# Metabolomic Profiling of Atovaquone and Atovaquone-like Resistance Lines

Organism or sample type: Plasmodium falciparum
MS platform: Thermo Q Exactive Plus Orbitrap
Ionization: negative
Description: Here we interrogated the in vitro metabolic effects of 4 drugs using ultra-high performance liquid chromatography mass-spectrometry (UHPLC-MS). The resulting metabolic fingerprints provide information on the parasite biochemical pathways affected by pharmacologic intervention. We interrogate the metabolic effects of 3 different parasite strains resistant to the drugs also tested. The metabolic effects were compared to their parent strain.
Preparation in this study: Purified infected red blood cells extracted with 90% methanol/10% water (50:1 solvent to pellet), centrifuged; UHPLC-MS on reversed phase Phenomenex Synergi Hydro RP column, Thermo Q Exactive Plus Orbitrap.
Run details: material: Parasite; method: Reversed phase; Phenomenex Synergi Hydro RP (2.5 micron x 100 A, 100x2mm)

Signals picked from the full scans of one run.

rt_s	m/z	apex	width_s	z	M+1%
1063	567.474	2.3e5	7	1	32
1063	543.401	1.9e5	7	1	27
1063	515.443	1.2e5	9	1	32
1063	582.448	8.2e4	29	-	-
1063	458.276	7.6e4	7	-	-
1063	642.580	7.6e4	6	1	45
1063	470.396	6.4e4	9	-	-
1063	509.432	6.4e4	8	-	-
1063	558.448	5.6e4	12	-	-
1063	409.271	5.1e4	8	-	-
1063	414.334	5.0e4	16	-	-
1063	541.422	5.0e4	13	-	-
1063	568.506	2.3e5	6	1	36
1063	585.521	2.0e5	5	1	41
1063	326.234	1.9e5	9	1	25
1063	607.503	1.8e5	5	1	29
1063	541.349	1.7e5	6	1	32
1063	338.270	1.6e5	7	-	-
1063	357.240	1.6e5	14	1	22
1063	512.415	1.3e5	9	-	-
1063	526.459	1.2e5	6	1	33
1063	344.281	1.1e5	9	-	-
1063	598.480	9.3e4	10	-	-
1063	429.370	8.8e4	10	-	-
1063	528.438	8.6e4	10	-	-
1063	555.438	8.4e4	9	-	-
1063	494.433	7.1e4	8	-	-
1063	624.569	6.9e4	9	-	-
1063	600.496	6.1e4	11	-	-
1063	486.318	5.8e4	25	-	-
1064	524.407	2.5e5	7	1	29
1064	626.585	2.2e5	6	1	41
1064	549.388	1.9e5	7	1	28
1064	376.307	1.4e5	7	-	-
1064	444.370	1.3e5	8	1	27
1064	458.313	1.1e5	5	-	-
1064	499.412	9.7e4	11	-	-
1064	404.300	9.5e4	9	-	-
1064	567.438	8.0e4	10	-	-
1064	394.294	7.8e4	9	-	-
1064	320.236	7.1e4	6	-	-
1064	255.066	7.0e4	5	-	-
1064	317.245	6.2e4	10	-	-
1064	411.287	5.1e4	9	-	-
1064	541.458	4.9e4	7	-	-
1064	339.229	4.7e4	13	-	-
1064	347.168	2.0e5	9	-	-
1064	541.386	1.2e5	6	-	-
1064	582.485	9.5e4	8	1	33
1064	350.268	7.2e4	8	-	-
1064	525.427	5.0e4	13	-	-
1064	472.376	4.9e4	7	-	-
1065	508.412	2.6e5	7	1	33
1065	485.287	2.4e5	7	1	23
1065	347.204	1.5e5	7	-	-
1065	448.266	1.2e5	10	1	32
1065	352.247	1.2e5	11	-	-
1065	330.265	8.9e4	10	-	-
1065	525.391	7.5e4	6	-	-
1065	596.464	7.3e4	11	-	-
1065	526.422	6.7e4	7	-	-
1065	472.339	5.8e4	8	-	-
1065	304.193	5.5e4	6	-	-
1065	442.249	5.1e4	6	-	-
1065	487.302	4.8e4	24	-	-
1065	507.305	4.7e4	5	-	-
1065	446.385	4.7e4	9	-	-
1066	348.201	3.0e5	7	1	14
1066	466.329	2.7e5	6	1	28
1066	492.417	2.0e5	6	1	30
1066	402.286	1.7e5	7	1	27
1066	324.143	1.6e5	9	1	17
1066	549.425	9.7e4	6	-	-
1066	457.365	8.8e4	9	-	-
1066	388.291	8.6e4	10	-	-
1066	278.153	7.7e4	7	-	-
1066	466.351	6.7e4	9	-	-
1066	367.260	5.7e4	11	-	-
1066	346.224	4.8e4	11	-	-
1066	327.265	4.7e4	10	-	-
1066	499.448	1.6e5	9	1	35
1066	324.179	1.5e5	7	-	-
1066	653.559	1.3e5	7	1	43
1066	447.298	5.4e4	6	-	-
1067	529.422	3.2e5	12	1	30
1067	257.187	1.2e5	12	-	-
1067	399.287	8.5e4	8	-	-
1067	317.208	2.1e5	7	-	-
1067	295.203	1.8e5	13	1	16
1067	314.270	1.1e5	12	-	-
1067	450.334	5.4e4	5	-	-
1067	486.355	4.9e4	6	-	-
1068	300.218	1.3e5	12	1	18
1068	383.255	9.2e4	9	-	-
1068	373.271	7.8e4	19	-	-
1068	370.224	6.7e4	11	-	-
1068	355.224	6.6e4	32	-	-
1068	553.458	6.3e4	6	-	-
1068	500.432	5.3e4	6	-	-
1068	275.187	1.9e5	8	1	16
1068	264.137	1.6e5	6	-	-
1068	268.192	1.3e5	8	-	-
1068	581.454	1.1e5	13	-	-
1068	523.375	1.0e5	6	-	-
1068	286.202	8.2e4	19	-	-
1068	273.182	7.6e4	7	-	-
1068	332.208	6.5e4	6	-	-
1068	374.255	5.7e4	6	-	-
1069	388.271	2.7e5	6	1	20
1069	355.260	1.5e5	9	1	22
1069	316.168	1.0e5	5	-	-
1069	440.302	7.5e4	5	-	-
1069	266.134	4.7e4	6	-	-
1070	297.182	2.3e5	11	1	20
1070	326.197	2.1e5	8	1	20
1070	454.329	1.0e5	6	-	-
1070	356.244	5.0e4	7	-	-
1070	279.208	1.8e5	5	-	-
1070	368.244	1.1e5	6	-	-
1070	384.240	4.6e4	30	-	-
1071	315.229	1.6e5	10	1	16
1071	250.181	1.1e5	15	-	-
1071	284.224	8.2e4	3	-	-
1071	381.240	5.3e4	7	-	-
1071	291.181	4.7e4	6	-	-
1071	533.393	2.4e5	12	1	32
1072	452.313	1.7e5	10	-	-
1072	500.334	1.0e5	7	1	30
1072	429.278	4.7e4	18	-	-
1072	253.192	2.0e5	10	1	17
1072	284.151	2.0e5	7	-	-
1072	439.282	1.6e5	14	-	-
1072	595.444	1.5e5	5	1	43
1072	539.334	1.5e5	15	1	31
1072	390.151	1.5e5	17	-	-
1072	261.171	1.3e5	12	-	-
1072	506.360	1.0e5	7	1	33
1072	336.179	9.5e4	13	-	-
1072	442.281	8.3e4	7	-	-
1072	491.311	8.0e4	5	-	-
1072	288.162	7.4e4	13	-	-
1072	400.234	6.2e4	17	-	-
1072	510.355	5.9e4	21	-	-
1073	491.274	1.5e5	6	1	26
1073	580.433	1.4e5	9	1	36
1073	386.274	7.1e4	15	-	-
1073	428.302	5.2e4	11	-	-
1074	543.365	8.0e4	16	-	-
1074	557.282	7.3e4	13	-	-
1074	413.264	5.3e4	5	-	-
1074	490.290	1.4e5	5	-	-
1074	458.331	1.4e5	9	-	-
1074	437.322	5.9e4	15	-	-
1074	301.185	5.4e4	9	-	-
1074	546.353	5.3e4	7	-	-
1075	366.140	9.3e4	8	-	-
1075	495.308	8.2e4	14	-	-
1075	499.302	7.7e4	13	-	-
1075	384.134	6.6e4	9	-	-
1075	399.360	4.7e4	7	-	-
1075	480.344	2.0e5	7	1	28
1075	262.121	1.1e5	13	1	19
1075	513.355	1.0e5	17	-	-
1075	481.292	9.2e4	10	1	32
1075	465.297	7.0e4	14	-	-
1075	389.230	5.8e4	16	-	-
1075	686.512	5.6e4	7	-	-
1075	360.162	4.8e4	7	-	-
1075	519.305	4.7e4	6	-	-
1076	385.271	3.1e5	16	-	-
1076	298.943	3.1e5	6	-	-
1076	300.182	3.1e5	17	-	-
1076	436.319	3.0e5	14	-	-
1076	540.365	2.4e5	10	1	40
1076	328.177	2.1e5	13	1	24
1076	511.339	2.0e5	14	-	-
1076	311.122	1.9e5	8	1	17
1076	497.323	1.8e5	16	1	30
1076	413.269	1.7e5	7	-	-
1076	284.104	1.6e5	8	-	-
1076	468.344	1.6e5	16	1	31
1076	322.133	1.5e5	14	-	-
1076	324.122	1.3e5	8	-	-
1076	718.397	1.2e5	6	1	44
1076	552.401	1.1e5	7	1	24
1076	436.220	1.1e5	16	-	-
1076	292.154	1.1e5	9	-	-
1076	967.531	8.6e4	6	1	56
1076	334.165	7.0e4	10	-	-
1076	346.094	6.9e4	12	-	-
1076	680.595	6.4e4	7	-	-
1076	491.253	6.1e4	6	-	-
1076	410.141	6.0e4	8	-	-
1076	513.318	5.7e4	16	-	-
1076	527.334	5.7e4	24	-	-
1076	286.101	5.3e4	9	-	-
1076	429.261	4.9e4	14	-	-
1076	533.237	4.7e4	7	-	-
1076	505.329	4.7e4	14	-	-
1076	336.161	4.6e4	6	-	-
1076	290.158	1.5e5	10	-	-
1076	529.348	1.1e5	10	-	-
1076	498.355	1.0e5	15	-	-
1076	555.329	9.9e4	6	1	28
1076	501.318	4.9e4	14	-	-
1077	508.339	6.5e4	16	-	-
1078	507.305	1.2e5	6	1	29
1078	483.307	9.7e4	15	-	-
1078	449.303	9.1e4	8	-	-
1078	638.512	1.0e5	7	1	42
1078	449.264	5.6e4	4	-	-
1079	272.150	3.3e5	7	1	14
1079	485.340	2.8e5	9	1	23
1079	345.281	2.6e5	8	-	-
1079	533.394	2.5e5	8	1	28
1079	538.349	2.0e5	7	1	26
1079	510.391	1.9e5	14	1	30
1079	507.269	1.6e5	5	-	-
1079	256.228	1.4e5	10	1	18
1079	482.360	1.3e5	14	1	28
1079	294.132	1.2e5	27	-	-
1079	521.323	1.1e5	9	1	35
1079	317.208	1.0e5	8	-	-
1079	427.281	9.7e4	9	-	-
1079	569.526	7.5e4	5	-	-
1079	295.174	6.6e4	8	-	-
1079	453.368	6.1e4	2	-	-
1079	281.176	5.4e4	8	-	-
1079	489.333	5.1e4	9	-	-
1079	512.342	4.7e4	15	-	-
1079	303.193	1.6e5	8	-	-
1079	443.386	8.6e4	12	-	-
1080	471.380	4.8e4	9	-	-
1080	366.263	2.7e5	10	1	19
1080	260.150	1.6e5	15	1	16
1080	542.381	9.5e4	17	1	31
1080	380.248	6.6e4	9	-	-
1080	496.339	5.3e4	12	-	-
1081	524.343	9.9e4	14	-	-
1081	498.363	5.9e4	9	-	-
1081	545.321	5.8e4	7	-	-
1081	496.348	5.0e4	17	-	-
1082	302.234	1.0e5	8	-	-
1082	282.135	5.6e4	12	-	-
1082	252.124	5.3e4	14	-	-
1082	526.349	4.7e4	19	-	-
1082	512.370	1.7e5	9	1	30
1082	738.430	1.1e5	5	1	37
1082	260.187	6.7e4	11	-	-
1082	339.193	4.8e4	8	-	-
1083	495.344	2.0e5	16	-	-
1083	499.448	1.7e5	7	1	32
1083	538.386	1.3e5	9	1	35
1083	302.178	1.1e5	5	-	-
1083	499.339	1.0e5	10	-	-
1083	594.449	7.7e4	14	-	-
1083	466.281	5.8e4	4	-	-
1083	304.173	5.0e4	4	-	-
1083	322.164	3.2e5	6	1	17
1083	345.189	2.6e5	5	-	-
1083	497.360	2.3e5	9	-	-
1083	270.208	1.7e5	23	-	-
1083	399.287	1.4e5	6	-	-
1083	484.339	1.4e5	16	-	-
1083	400.271	1.3e5	6	-	-
1083	511.375	1.1e5	6	-	-
1083	408.237	1.0e5	12	-	-
1083	503.311	9.8e4	4	-	-
1083	525.427	8.2e4	5	-	-
1083	336.149	8.2e4	5	-	-
1083	465.334	7.2e4	7	-	-
1083	326.214	6.4e4	5	-	-
1083	584.464	6.4e4	27	-	-
1083	553.349	5.7e4	17	-	-
1083	527.443	5.5e4	8	-	-
1084	568.470	3.1e5	7	1	35
1084	582.486	1.7e5	5	1	32
1084	390.285	1.2e5	8	-	-
1084	521.360	7.8e4	7	-	-
1084	374.292	7.3e4	6	-	-
1084	250.158	7.1e4	6	-	-
1084	523.375	6.6e4	6	-	-
1084	429.370	6.3e4	9	-	-
1084	402.287	6.2e4	6	-	-
1084	389.288	5.6e4	8	-	-
1084	491.349	5.0e4	13	-	-
1084	513.331	5.0e4	4	-	-
1084	522.391	4.7e4	14	-	-
1084	479.386	4.7e4	5	-	-
1085	367.297	3.2e5	8	1	26
1085	495.417	2.3e5	6	1	31
1085	356.281	1.6e5	6	1	20
1085	481.310	1.3e5	7	1	34
1085	310.239	1.1e5	7	-	-
1085	377.294	9.8e4	6	-	-
1085	464.313	6.8e4	6	-	-
1085	418.264	2.8e5	5	1	24
1085	566.454	1.9e5	17	1	36
1085	352.250	1.4e5	5	1	24
1085	432.279	9.3e4	4	-	-
1085	390.227	8.0e4	6	-	-
1085	276.159	6.2e4	9	-	-
1085	483.417	5.0e4	4	-	-
1085	346.200	4.9e4	7	-	-
1086	295.203	2.5e5	8	1	19
1086	328.286	1.8e5	8	1	23
1086	369.276	1.3e5	12	1	23
1086	482.324	1.0e5	16	-	-
1086	475.354	8.2e4	5	-	-
1086	327.266	8.0e4	8	-	-
1086	331.224	7.4e4	13	-	-
1086	355.297	7.4e4	11	-	-
1086	574.387	6.8e4	5	-	-
1086	580.470	6.1e4	6	-	-
1086	337.250	5.8e4	8	-	-
1086	313.177	5.8e4	5	-	-
1086	251.132	3.3e5	7	1	10
1086	506.360	1.5e5	8	1	26
1086	354.265	1.5e5	8	1	21
1086	344.979	1.4e5	6	-	-
1086	340.286	1.2e5	8	1	26
1086	267.172	1.2e5	11	-	-
1086	453.443	1.0e5	29	1	34
1086	387.323	6.6e4	11	-	-
1087	493.329	1.6e5	21	1	31
1087	342.265	1.1e5	6	-	-
1087	525.409	5.6e4	10	-	-
1087	282.244	5.6e4	12	-	-
1088	452.314	1.3e5	7	-	-
1088	427.318	9.1e4	9	-	-
1088	329.209	6.6e4	14	-	-
1088	490.366	5.6e4	5	-	-
1088	550.386	5.2e4	8	-	-
1088	438.287	1.8e5	5	1	25
1088	251.177	6.2e4	8	-	-
1088	333.154	5.7e4	6	-	-
1088	420.324	5.4e4	7	-	-
1088	309.132	5.3e4	5	-	-
1089	421.308	3.3e5	7	1	25
1089	292.153	3.2e5	7	1	15
1089	364.175	4.8e4	6	-	-
1089	520.376	1.4e5	6	1	29
1089	459.285	9.2e4	7	-	-
1089	314.270	7.1e4	10	-	-
1089	476.264	6.0e4	7	-	-
1089	345.195	5.9e4	7	-	-
1089	358.277	5.6e4	7	-	-
1090	310.166	7.1e4	30	-	-
1091	440.302	2.4e5	5	1	23
1091	282.948	1.5e5	5	-	-
1091	470.397	8.4e4	10	1	35
1091	531.306	6.3e4	6	-	-
1091	439.318	2.7e5	10	-	-
1091	509.324	2.5e5	5	1	29
1091	298.167	1.8e5	14	1	16
1091	368.317	1.1e5	7	1	22
1091	459.297	1.1e5	5	-	-
1091	454.282	1.1e5	8	1	27
1091	526.339	5.8e4	6	-	-
1092	456.297	3.2e5	6	1	27
1092	335.169	2.6e5	7	1	12
1092	724.414	1.8e5	6	1	40
1092	478.279	1.7e5	5	1	24
1092	334.173	1.4e5	7	-	-
1092	267.208	2.5e5	7	1	16
1092	333.219	1.8e5	6	1	22
1092	352.177	1.0e5	6	-	-
1092	296.151	8.9e4	6	-	-
1092	269.088	8.8e4	22	-	-
1092	266.140	7.4e4	13	-	-
1092	494.360	6.7e4	7	-	-
1093	477.295	9.5e4	8	1	27
1093	458.313	7.2e4	9	-	-
1093	454.329	2.6e5	6	1	21
1093	473.324	2.5e5	5	1	22
1093	528.355	2.3e5	5	1	32
1093	300.209	8.8e4	2	-	-
1093	608.429	5.0e4	6	-	-
1094	472.340	8.5e4	7	-	-
1094	492.306	6.6e4	5	-	-
1095	542.381	3.0e5	5	1	29
1095	349.196	1.3e5	7	-	-
1095	330.193	1.2e5	38	1	21
1095	508.376	1.1e5	22	-	-
1095	487.350	9.4e4	5	-	-
1095	547.337	9.4e4	7	-	-
1095	496.376	9.2e4	10	-	-
1095	610.408	8.3e4	5	-	-
1095	486.355	4.8e4	8	-	-
1095	348.200	1.0e5	10	-	-
1095	256.192	9.7e4	17	-	-
1095	529.386	6.2e4	10	-	-
1095	361.198	5.7e4	8	-	-
1095	325.175	5.3e4	7	-	-
1095	279.148	5.0e4	6	-	-
1096	597.413	2.5e5	5	1	33
1096	404.227	2.0e5	7	1	18
1096	337.286	1.8e5	7	1	24
1096	403.231	9.2e4	8	-	-
1096	334.179	6.7e4	8	-	-
